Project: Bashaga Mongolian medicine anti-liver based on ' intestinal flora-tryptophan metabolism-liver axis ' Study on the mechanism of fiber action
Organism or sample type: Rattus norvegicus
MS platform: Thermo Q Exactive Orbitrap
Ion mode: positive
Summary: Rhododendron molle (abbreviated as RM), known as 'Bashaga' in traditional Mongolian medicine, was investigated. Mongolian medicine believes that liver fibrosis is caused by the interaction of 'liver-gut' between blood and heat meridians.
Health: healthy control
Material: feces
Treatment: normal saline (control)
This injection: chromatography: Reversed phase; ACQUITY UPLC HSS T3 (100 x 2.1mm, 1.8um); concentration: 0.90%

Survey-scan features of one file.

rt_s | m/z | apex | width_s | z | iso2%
422 | 572.3645 | 1.2e5 | 17 | - | -
422 | 657.3606 | 1.1e5 | 11 | - | -
422 | 215.9838 | 1.0e5 | 17 | - | -
425 | 124.0873 | 1.8e6 | 11 | - | -
425 | 239.1644 | 3.8e5 | 9 | - | -
425 | 339.2529 | 1.9e5 | 22 | - | -
425 | 421.3094 | 1.8e5 | 13 | - | -
425 | 470.3664 | 1.5e5 | 11 | - | -
425 | 317.0633 | 1.1e5 | 13 | - | -
427 | 200.2014 | 1.8e6 | 9 | - | -
427 | 417.3365 | 5.8e5 | 9 | - | -
427 | 473.3630 | 2.5e5 | 9 | - | -
427 | 449.3270 | 1.9e5 | 9 | - | -
429 | 459.3479 | 1.6e6 | 13 | - | -
429 | 496.3402 | 9.9e5 | 9 | - | -
429 | 358.3681 | 6.8e5 | 9 | - | -
429 | 466.3355 | 6.4e5 | 7 | 1 | -
429 | 484.2661 | 5.5e5 | 9 | - | -
429 | 360.2277 | 3.5e5 | 59 | - | -
429 | 386.3270 | 2.9e5 | 7 | - | -
429 | 494.2962 | 2.7e5 | 24 | - | -
429 | 426.3440 | 2.2e5 | 13 | - | -
429 | 401.2888 | 1.5e5 | 9 | - | -
431 | 399.3260 | 9.1e5 | 13 | 1 | -
431 | 485.2497 | 5.5e5 | 11 | - | -
431 | 326.3781 | 5.1e5 | 11 | - | -
431 | 507.2316 | 3.4e5 | 9 | - | -
431 | 331.2067 | 3.1e5 | 44 | 2 | -
431 | 307.2269 | 2.8e5 | 24 | - | -
431 | 714.3909 | 2.6e5 | 9 | - | -
431 | 382.3173 | 2.1e5 | 13 | - | -
431 | 130.1543 | 2.1e5 | 22 | - | -
431 | 389.7501 | 1.4e5 | 26 | - | -
431 | 424.3652 | 1.1e5 | 26 | - | -
433 | 421.3466 | 1.2e6 | 11 | 1 | -
433 | 255.2320 | 6.8e5 | 7 | - | -
433 | 293.1747 | 2.5e5 | 11 | - | -
433 | 381.3151 | 2.5e5 | 13 | - | -
433 | 249.1850 | 2.2e5 | 13 | - | -
433 | 207.1746 | 1.7e5 | 13 | - | -
